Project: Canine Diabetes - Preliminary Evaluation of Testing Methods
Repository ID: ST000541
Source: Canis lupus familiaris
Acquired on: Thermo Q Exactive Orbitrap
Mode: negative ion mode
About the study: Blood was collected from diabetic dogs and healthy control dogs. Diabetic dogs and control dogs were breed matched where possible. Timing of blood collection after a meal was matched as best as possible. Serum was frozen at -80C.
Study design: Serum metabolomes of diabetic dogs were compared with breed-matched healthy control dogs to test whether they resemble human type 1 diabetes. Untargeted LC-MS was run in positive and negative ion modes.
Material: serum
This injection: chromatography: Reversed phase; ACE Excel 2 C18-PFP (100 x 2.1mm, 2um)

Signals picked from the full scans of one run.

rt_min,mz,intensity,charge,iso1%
12.99,656.3182,3.2e5,1,34
12.99,578.3019,2.2e5,1,31
12.99,309.2071,2.1e5,1,18
12.99,660.2610,1.6e5,1,38
12.99,163.8974,5.7e5,-,-
12.99,165.8944,2.1e5,-,-
12.99,121.9046,1.5e5,-,-
12.99,612.3303,1.4e5,1,36
12.99,153.8685,1.1e5,-,-
13.03,107.0361,1.5e5,-,-
13.03,194.9057,1.1e5,-,-
13.03,544.2655,4.3e5,1,25
13.03,576.2032,1.9e5,1,41
13.03,146.9660,1.2e5,-,-
13.03,119.9470,9.1e4,-,-
13.04,136.8916,3.2e5,1,13
13.04,524.2780,2.6e5,1,29
13.04,568.2652,2.3e5,1,31
13.04,135.8947,1.2e5,-,-
13.04,600.2032,1.1e5,1,49
13.05,526.3151,6.2e5,1,29
13.05,160.9354,2.9e5,-,-
13.06,99.9255,2.4e5,-,-
13.06,333.2070,9.3e4,1,19
13.06,184.9158,2.6e5,-,-
13.06,216.8534,1.1e5,-,-
13.06,218.8534,7.7e4,1,15
13.07,255.1601,1.6e5,1,14
13.07,211.1704,9.1e4,-,-
13.08,119.9075,4.4e5,-,-
13.08,313.2383,9.0e4,-,-
13.09,265.1477,5.8e5,1,15
13.10,179.0561,5.9e5,1,8
13.10,656.3180,4.0e5,1,32
13.10,612.3303,3.0e5,1,38
13.11,578.3017,3.3e5,1,32
13.11,92.0066,2.3e5,-,-
13.11,130.9362,8.5e4,-,-
13.11,504.3035,3.0e5,1,35
13.11,660.2611,2.6e5,1,40
13.12,528.3047,1.7e5,1,41
13.12,118.9237,1.2e5,-,-
13.12,636.2609,5.7e5,1,41
13.12,174.9260,1.3e5,-,-
13.12,633.3212,2.9e5,-,-
13.12,526.2923,1.8e5,1,33
13.12,712.2614,9.3e4,1,47
13.12,361.1634,8.7e4,-,-
13.13,196.0250,1.1e5,-,-
13.14,700.3058,9.0e4,1,32
13.14,622.2889,7.6e4,1,30
13.15,279.1964,1.9e5,1,24
13.15,165.8944,1.8e5,-,-
13.16,475.3066,8.9e4,1,30
13.16,118.9268,3.2e5,-,-
13.16,129.9757,1.9e5,-,-
13.17,248.9602,1.5e5,-,-
13.18,224.0927,2.8e5,1,12
13.18,295.2276,5.0e5,1,21
13.18,266.1032,8.9e4,-,-
13.19,112.9986,1.5e5,-,-
13.20,153.8685,1.0e5,-,-
13.20,102.9565,3.4e5,-,-
13.20,104.9536,1.4e5,-,-
13.21,614.3460,3.1e5,1,39
13.21,96.9693,1.3e5,-,-
13.21,92.0250,1.4e5,-,-
13.21,119.9469,8.9e4,-,-
13.23,277.1806,2.6e5,1,17
13.23,242.9432,1.0e5,-,-
13.25,452.2783,2.7e5,1,26
13.25,526.2934,3.3e5,1,31
13.26,99.9254,2.3e5,-,-
13.26,146.9659,1.0e5,-,-
13.26,271.2277,5.4e5,1,18
13.26,552.3303,2.9e5,1,27
13.26,313.2383,1.2e5,1,19
13.27,164.9271,7.7e4,-,-
13.30,90.9331,9.8e4,-,-
13.31,260.9160,1.5e5,-,-
13.31,297.1527,3.1e5,-,-
13.31,102.9332,1.7e5,-,-
13.32,590.3459,5.2e5,1,31
13.33,98.9389,1.2e5,-,-
13.33,300.0668,1.0e5,1,25
13.35,269.1310,1.5e5,1,18
13.36,113.0243,1.2e5,-,-
13.36,215.0327,7.7e4,-,-
13.36,612.2606,3.2e5,1,42
13.37,608.3177,4.3e5,1,31
13.37,530.3017,2.8e5,1,25
13.37,480.3059,7.6e4,-,-
13.37,502.2938,2.2e5,1,30
13.39,528.2727,9.4e4,1,33
13.40,113.0243,1.0e5,-,-
13.40,311.2226,4.6e5,1,22
13.41,145.9416,1.2e5,-,-
13.41,194.9057,1.3e5,-,-
13.41,99.9254,2.6e5,-,-
13.41,174.8870,1.1e5,-,-
13.41,132.9002,7.9e4,-,-
13.42,138.8905,8.4e4,-,-
13.43,136.8914,4.1e5,-,-
13.43,552.2030,9.4e4,1,36
13.44,231.9314,3.6e5,1,13
13.44,520.2653,1.3e5,1,28
13.44,160.9354,3.8e5,-,-
13.44,112.9986,1.5e5,-,-
13.45,478.2938,3.4e5,1,24
13.45,162.9309,8.2e4,-,-
13.46,580.3173,9.7e4,1,35
13.46,658.3336,1.6e5,1,33
13.46,662.2765,1.3e5,1,42
13.48,118.9268,5.1e5,1,6
13.48,159.9390,9.6e4,-,-
13.49,184.9158,4.1e5,-,-
13.49,100.9607,2.0e5,-,-
13.49,526.2932,1.1e5,1,30
13.49,256.8461,1.1e5,-,-
13.49,218.8533,1.6e5,-,-
13.49,309.1738,1.3e5,1,21
13.50,216.8534,2.9e5,-,-
13.51,295.2276,1.1e5,1,20
13.53,92.0066,2.2e5,-,-
13.53,598.2907,8.5e4,-,-
13.53,680.2482,1.0e5,1,59
13.53,688.2610,1.3e5,1,35
13.53,676.3067,9.8e4,-,-
13.54,772.4751,8.5e4,1,43
13.54,345.1321,8.4e4,1,14
13.54,297.2433,1.7e5,1,21
13.54,610.2668,7.5e4,1,30
13.54,480.3034,4.4e5,1,29
13.55,610.3228,7.7e4,-,-
13.55,101.9409,7.8e4,-,-
13.55,147.9268,1.1e5,-,-
13.55,130.9361,8.7e4,-,-
13.56,196.0250,1.0e5,-,-
13.56,136.0515,1.0e5,-,-
13.56,163.0624,9.2e4,-,-
13.56,157.0517,7.7e4,-,-
13.58,614.3461,1.1e5,1,35
13.58,638.2774,9.7e4,1,45
13.59,634.3327,8.8e4,1,38
13.59,528.3095,2.2e5,1,30
13.59,295.2276,1.6e5,1,22
13.62,98.9389,1.4e5,-,-
13.62,107.0441,8.2e4,-,-
13.63,578.2186,1.4e5,1,34
13.63,546.2810,1.2e5,1,33
13.64,116.9616,9.0e4,-,-
13.64,99.9254,2.5e5,-,-
13.64,104.9536,1.0e5,-,-
13.65,353.2002,9.1e4,-,-
13.65,248.9602,1.2e5,-,-
13.65,102.9565,2.6e5,-,-
13.66,212.9106,8.9e4,-,-
13.66,99.9254,2.7e5,-,-
13.66,146.9659,7.9e4,-,-
13.66,116.8945,7.7e4,-,-
13.68,187.9417,1.0e5,-,-
13.68,319.2274,8.4e4,1,24
13.68,616.3615,2.1e5,1,42
13.69,365.2303,9.2e4,1,26
13.70,117.0603,7.6e4,-,-
13.71,113.0243,1.2e5,-,-
13.72,528.3095,2.5e5,1,31
13.72,312.1717,1.4e5,-,-
13.72,116.9625,8.1e4,-,-
13.73,714.2764,1.3e5,-,-
13.74,556.3172,5.5e5,1,32
13.74,506.3192,1.8e5,1,37
13.74,163.0624,7.5e4,-,-
13.75,635.3366,2.4e5,-,-
13.75,706.2642,1.1e5,-,-
13.75,89.0240,2.0e5,-,-
13.76,702.3216,8.2e4,-,-
13.78,526.3512,1.7e5,1,31
13.79,98.9388,1.5e5,-,-
13.81,112.9986,1.5e5,-,-
13.81,319.2275,1.2e5,1,20
13.83,116.9636,8.1e4,-,-
13.83,99.9254,2.7e5,-,-
13.85,608.3581,1.1e5,1,38
13.85,362.8752,8.1e4,-,-
13.86,98.9388,1.6e5,-,-
13.88,107.0360,2.9e5,-,-
13.88,110.0359,1.4e5,-,-
13.88,313.2382,1.4e5,1,20
13.88,130.0410,1.3e5,-,-
13.88,122.0360,1.1e5,-,-
13.88,163.0623,9.7e4,-,-
13.88,124.0516,9.3e4,-,-
13.89,165.0406,5.8e5,-,-
13.89,433.2359,9.1e4,1,29
13.89,297.2431,8.0e4,1,25
13.90,554.3458,3.8e5,-,-
13.90,146.9658,9.3e4,-,-
13.91,499.9333,8.7e4,-,-
13.92,555.3491,1.2e5,-,-
